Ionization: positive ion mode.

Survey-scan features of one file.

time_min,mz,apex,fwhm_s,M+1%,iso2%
17.34,610.616,1.1e2,3,-,-
17.34,702.866,6.8e1,18,-,-
17.34,676.660,8.7e1,4,-,-
17.35,564.553,1.2e2,3,-,-
17.36,550.537,1.1e2,5,-,-
17.36,646.621,1.1e2,14,55,-
17.36,554.558,1.1e2,15,38,-
17.36,652.666,8.6e1,14,-,-
17.36,637.640,7.1e1,6,-,-
17.37,578.566,1.5e2,5,-,-
17.37,115.086,9.5e1,33,-,-
17.37,644.613,9.0e1,22,-,-
17.38,616.575,9.4e1,7,-,-
17.38,522.501,8.5e1,30,-,-
17.39,636.644,1.0e2,3,-,-
17.39,609.602,7.2e1,4,-,-
17.39,606.593,1.5e2,46,-,-
17.39,568.578,1.1e2,19,-,-
17.40,552.546,1.3e2,39,51,-
17.40,560.516,7.9e1,11,-,-
17.40,574.526,7.7e1,6,-,-
17.40,658.621,7.3e1,19,-,-
17.41,610.622,1.1e2,20,48,-
17.41,662.664,1.1e2,3,54,-
17.41,265.966,1.0e2,7,-,-
17.41,688.672,7.0e1,5,-,-
17.42,566.564,1.3e2,24,-,-
17.42,660.639,9.7e1,33,-,-
17.42,526.529,8.5e1,18,-,-
17.43,616.581,9.5e1,22,-,-
17.44,607.597,8.3e1,25,-,-
17.44,672.637,7.3e1,32,-,-
17.45,578.562,1.4e2,25,-,-
17.45,622.620,1.3e2,5,-,-
17.45,564.548,1.2e2,5,47,-
17.45,632.610,1.2e2,50,-,-
17.46,646.622,1.1e2,5,-,-
17.46,524.512,8.1e1,10,-,-
17.46,628.569,7.5e1,7,-,-
17.46,619.595,6.8e1,5,-,-
17.47,564.540,1.2e2,4,-,-
17.47,550.527,1.2e2,9,-,-
17.47,538.528,1.2e2,6,-,-
17.47,540.543,1.0e2,15,-,-
17.47,676.672,8.2e1,19,-,-
17.48,620.608,1.5e2,47,-,-
17.48,609.613,8.2e1,19,-,-
17.48,574.533,7.7e1,14,-,-
17.48,498.898,7.4e1,16,-,-
17.49,636.635,1.3e2,9,-,-
17.49,548.515,9.0e1,24,-,-
17.49,678.678,8.4e1,11,-,-
17.49,565.542,7.6e1,23,-,-
17.50,622.625,1.5e2,14,-,-
17.50,538.531,1.1e2,20,-,-
17.50,638.644,9.3e1,14,-,-
17.50,630.594,9.1e1,28,-,-
17.50,581.577,8.0e1,7,-,-
17.50,618.592,1.2e2,17,-,-
17.50,648.637,1.2e2,32,-,-
17.50,540.548,9.4e1,16,-,-
17.50,638.651,9.3e1,12,-,-
17.50,602.564,9.1e1,17,-,-
17.50,593.580,9.1e1,17,-,-
17.50,534.499,7.7e1,21,-,-
17.51,588.545,9.0e1,18,-,-
17.52,576.550,1.1e2,10,-,-
17.52,688.667,7.3e1,6,-,-
17.53,624.641,9.7e1,20,-,-
17.54,634.622,1.4e2,18,-,-
17.54,604.574,1.2e2,7,-,-
17.54,554.564,1.1e2,20,-,-
17.54,582.586,1.1e2,4,-,-
17.54,644.614,8.6e1,2,-,-
17.54,574.527,7.4e1,9,-,-
17.55,662.651,9.6e1,13,-,-
17.55,664.670,9.5e1,23,-,-
17.56,568.582,1.2e2,11,-,-
17.56,550.535,1.2e2,4,-,-
17.56,674.652,7.8e1,8,-,-
17.56,567.560,6.9e1,6,-,-
17.57,602.554,7.7e1,5,-,-
17.58,662.660,9.3e1,10,-,-
17.58,650.660,8.8e1,3,-,-
17.62,550.533,9.7e1,12,-,-
17.63,467.102,1.1e2,3,49,-
17.65,702.863,2.2e2,11,16,-
17.65,634.877,2.0e2,12,-,-
17.65,906.826,1.4e2,11,-,-
17.66,430.914,3.5e2,13,-,-
17.66,770.850,2.0e2,11,-,-
17.66,838.838,1.8e2,12,-,-
17.66,974.814,1.3e2,9,-,-
17.66,1178.776,7.5e1,5,31,-
17.67,566.890,2.1e2,12,-,-
17.67,562.524,7.6e1,6,-,-
17.67,226.951,4.6e2,24,-,-
17.67,1110.793,8.2e1,10,-,-
17.68,362.927,1.9e2,13,-,-
17.68,498.902,1.9e2,13,-,-
17.68,1042.795,1.0e2,7,-,-
17.69,576.548,9.8e1,9,-,-
17.71,610.627,1.0e2,12,-,-
17.71,646.621,9.2e1,8,-,-
17.71,621.609,7.0e1,6,-,-
17.71,591.561,6.9e1,8,-,-
17.72,624.633,9.8e1,4,-,-
17.72,676.675,7.7e1,7,-,-
17.74,650.653,1.2e2,28,-,-
17.74,662.649,9.4e1,6,-,-
17.74,554.555,8.9e1,7,-,-
17.74,674.656,8.0e1,10,52,-
17.75,636.639,1.3e2,13,-,-
17.75,604.577,1.1e2,9,-,-
17.75,540.544,8.4e1,4,-,-
17.75,595.588,7.0e1,4,-,-
17.76,606.597,1.3e2,5,-,-
17.76,524.516,9.2e1,11,-,-
17.76,664.662,8.4e1,9,59,-
17.76,690.689,7.9e1,22,49,-
17.76,522.498,7.3e1,7,-,-
17.77,622.617,1.2e2,3,-,-
17.77,590.561,1.1e2,12,-,-
17.77,638.651,7.9e1,5,-,-
17.77,644.612,7.3e1,12,-,-
17.77,607.592,7.1e1,11,-,-
17.77,526.539,7.0e1,3,-,-
17.77,664.671,7.0e1,4,-,-
17.77,621.600,6.9e1,3,-,-
17.78,592.580,1.3e2,10,-,-
17.78,580.577,1.2e2,6,-,-
17.78,632.612,9.2e1,3,-,-
17.78,562.531,9.2e1,7,-,-
17.78,582.598,8.1e1,4,-,-
17.78,616.571,7.1e1,3,-,-
17.78,634.632,1.3e2,5,-,-
17.78,652.668,8.0e1,7,-,-
17.79,144.982,2.3e2,15,-,-
17.79,265.965,1.0e2,17,-,-
17.81,490.814,4.2e2,2,-,-
17.81,146.980,1.8e2,8,-,-
17.81,103.959,1.4e2,5,-,-
17.82,449.792,2.7e2,2,-,-
17.82,151.951,2.7e2,2,-,-
17.82,102.033,2.5e2,2,-,-
17.82,102.509,1.1e2,2,-,-
17.82,421.801,1.1e2,4,-,-
17.82,310.890,8.2e1,2,-,-
17.82,167.014,8.0e1,2,-,-
17.82,445.797,7.7e1,5,-,-
17.82,121.960,7.5e1,3,-,-
17.83,223.989,1.7e2,3,-,-
17.83,300.892,1.4e2,3,-,-
17.83,115.966,1.2e2,3,-,-
17.83,304.893,8.0e1,4,-,-
17.83,462.820,7.4e1,3,-,-
17.83,303.886,2.1e2,4,-,-
17.83,270.888,1.4e2,4,-,-
17.84,241.884,3.4e2,6,24,-
17.84,169.977,7.6e1,10,-,-
17.84,126.968,7.0e1,5,-,-
17.85,287.885,7.2e1,3,-,-
17.87,111.979,1.2e2,7,-,-
17.87,282.911,7.6e1,5,-,-
17.88,133.931,7.6e1,5,-,-
17.89,131.930,2.0e2,4,-,-
17.89,174.954,1.0e2,2,-,-
17.89,133.928,8.4e1,4,-,-
17.89,294.865,7.5e1,4,-,-
17.91,158.956,5.4e2,3,-,-
17.91,275.892,1.4e2,5,-,-
17.92,130.966,2.6e2,21,-,-
17.92,408.792,8.3e1,4,-,-
17.93,141.955,7.0e2,37,-,-
17.93,110.018,2.7e2,16,-,-
17.93,182.982,2.6e2,12,-,-
17.93,258.886,2.1e2,7,-,-
17.93,287.889,1.1e2,6,-,-
17.93,159.968,8.3e1,30,-,-
17.93,139.964,7.6e1,20,-,-
17.94,147.968,1.0e2,15,-,-
17.94,154.989,2.2e2,15,-,-
17.96,234.947,1.8e2,10,-,-
17.97,171.993,6.9e1,11,-,-
17.98,385.831,6.9e1,10,-,-
17.99,338.843,7.6e1,8,-,-
17.99,385.826,7.1e1,3,-,-
17.99,414.745,6.9e1,5,-,-
17.99,334.873,1.1e2,7,-,-
18.00,193.922,1.4e2,15,-,-
18.00,111.973,1.1e2,11,-,-
18.02,258.889,1.1e2,4,-,-
18.02,246.865,9.2e1,5,-,-
18.03,142.965,9.0e1,6,-,-
18.04,114.968,7.8e1,27,-,-
18.05,287.890,7.1e1,9,-,-
18.06,113.960,6.4e2,29,-,-
18.06,258.885,1.3e2,11,-,-
18.09,246.864,1.1e2,4,-,-
18.10,246.862,1.0e2,9,-,-
